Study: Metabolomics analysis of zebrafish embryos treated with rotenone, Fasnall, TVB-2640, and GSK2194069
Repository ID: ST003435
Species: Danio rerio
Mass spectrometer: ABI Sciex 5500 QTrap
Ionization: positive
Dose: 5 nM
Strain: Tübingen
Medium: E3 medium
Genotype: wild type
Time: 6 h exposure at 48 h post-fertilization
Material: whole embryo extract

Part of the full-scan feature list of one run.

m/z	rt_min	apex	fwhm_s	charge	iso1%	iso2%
122.027	5.41	3.5e4	19	-	-	-
122.027	6.86	4.7e4	16	-	-	-
60.080	10.45	2.6e6	19	-	-	-
60.080	12.00	4.4e4	7	-	-	-
